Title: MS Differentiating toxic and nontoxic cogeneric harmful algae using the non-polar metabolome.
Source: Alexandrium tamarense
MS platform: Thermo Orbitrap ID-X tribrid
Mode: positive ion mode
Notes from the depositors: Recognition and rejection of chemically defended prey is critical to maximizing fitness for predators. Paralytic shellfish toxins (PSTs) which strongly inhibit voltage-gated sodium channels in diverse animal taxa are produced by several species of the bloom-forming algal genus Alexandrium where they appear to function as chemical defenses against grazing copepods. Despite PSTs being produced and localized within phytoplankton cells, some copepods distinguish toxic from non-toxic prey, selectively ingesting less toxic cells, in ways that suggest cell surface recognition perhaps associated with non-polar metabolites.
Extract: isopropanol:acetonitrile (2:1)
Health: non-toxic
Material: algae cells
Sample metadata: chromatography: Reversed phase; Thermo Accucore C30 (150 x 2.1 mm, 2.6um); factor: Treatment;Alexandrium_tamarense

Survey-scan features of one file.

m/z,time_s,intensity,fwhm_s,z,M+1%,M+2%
1771.475,477,8.7e5,5,1,129,-
954.791,477,5.2e5,4,-,-,-
851.854,477,3.9e5,4,1,53,-
756.690,477,3.2e5,4,-,-,-
1717.527,477,3.2e5,3,1,153,-
686.612,478,8.7e5,4,1,61,-
1674.457,478,8.1e5,5,1,132,-
1727.417,478,7.1e5,5,1,73,50
955.794,478,5.3e5,3,-,-,-
1798.494,478,4.5e5,3,1,40,-
1850.255,478,3.4e5,3,1,118,-
1188.908,478,3.0e5,3,-,-,-
1016.864,478,6.4e5,3,1,80,-
1174.880,478,5.6e5,4,1,89,40
977.836,478,5.5e5,3,-,-,-
976.833,478,5.4e5,4,-,-,-
1776.430,478,4.6e5,8,1,106,-
898.786,479,1.2e6,5,1,69,-
1824.510,479,9.3e5,3,1,51,21
951.741,479,6.9e5,4,1,71,27
806.724,479,5.7e5,8,1,54,-
993.713,479,2.8e5,4,1,70,-
941.699,480,9.1e5,3,1,71,-
962.817,480,5.4e5,3,1,38,-
1823.507,480,5.1e5,4,-,-,-
1030.880,480,3.5e5,4,-,-,-
932.770,480,3.2e5,4,1,36,-
479.392,480,1.7e6,9,1,16,-
458.420,480,8.2e5,15,1,25,-
1186.901,480,6.7e5,8,1,84,-
975.741,480,4.5e5,3,1,56,-
1828.462,480,4.0e5,3,1,131,87
472.436,480,3.0e5,10,-,-,-
1778.233,480,3.0e5,3,1,86,-
492.405,481,2.3e6,13,-,-,-
1162.901,481,7.7e5,5,1,87,-
902.760,481,5.7e5,4,1,50,-
226.952,481,3.3e5,10,-,-,-
891.684,481,3.0e5,7,1,73,-
1643.087,481,1.2e6,4,1,102,66
413.266,482,1.0e6,7,1,24,-
1138.901,482,6.4e5,8,1,80,-
436.342,482,4.7e5,12,-,-,-
301.141,482,3.9e5,7,-,-,-
464.373,482,3.7e5,10,-,-,-
1114.900,482,3.0e5,6,1,73,44
1702.415,482,5.1e5,4,1,102,75
856.739,482,4.9e5,6,1,69,-
901.725,482,4.3e5,3,1,76,-
886.786,482,3.9e5,4,1,88,-
917.682,482,2.8e5,4,1,73,-
1672.447,483,6.9e5,3,1,51,-
865.669,483,5.8e5,4,1,64,-
1676.399,483,5.7e5,4,1,105,64
1697.460,483,5.5e5,4,1,110,73
1500.124,483,3.3e5,6,1,100,58
972.801,483,2.0e6,4,1,75,20
873.774,483,1.0e6,4,1,39,-
1022.817,483,7.3e5,4,1,85,45
1156.838,483,3.7e5,3,-,-,-
967.852,483,3.0e5,7,1,40,-
964.833,484,1.0e6,4,1,64,-
899.710,484,9.4e5,4,1,68,-
908.770,484,9.2e5,6,1,56,23
1189.920,484,8.8e5,8,1,32,-
1206.854,484,7.6e5,3,1,45,-
978.848,484,7.6e5,4,1,68,-
1205.851,484,6.2e5,4,-,-,-
906.791,484,5.7e5,4,1,56,-
900.802,484,4.6e5,4,-,-,-
448.327,484,4.1e5,12,-,-,-
1747.477,484,4.0e5,5,-,-,-
1270.974,484,3.3e5,3,1,73,-
956.807,484,1.3e6,4,1,64,24
858.755,484,5.7e5,7,1,86,-
1626.384,484,4.9e5,4,1,124,65
832.739,485,2.2e6,4,1,50,18
1720.466,485,1.9e6,4,1,142,-
1748.478,485,7.6e5,4,1,86,78
1621.429,485,6.0e5,3,1,121,81
798.736,485,3.6e5,4,-,-,-
902.817,485,3.0e5,4,-,-,-
1595.412,485,2.8e5,3,1,132,-
1600.368,485,2.8e5,2,1,140,-
822.755,486,2.4e6,3,1,69,21
797.733,486,2.0e6,4,1,11,-
882.755,486,2.0e6,5,1,77,23
1572.416,486,1.8e6,3,1,39,21
1577.372,486,1.6e6,3,1,37,-
1571.413,486,1.1e6,3,-,-,-
1188.916,486,1.1e6,7,-,-,-
495.441,486,4.6e5,4,1,38,-
836.770,486,4.3e5,3,1,58,-
1158.985,486,3.1e5,3,1,70,-
1189.956,486,3.0e5,3,1,63,60
996.802,486,2.1e6,4,1,64,-
1550.353,486,1.6e6,3,1,98,63
1545.398,486,1.6e6,3,1,124,65
923.790,486,1.6e6,3,1,31,-
771.718,486,1.1e6,2,-,-,-
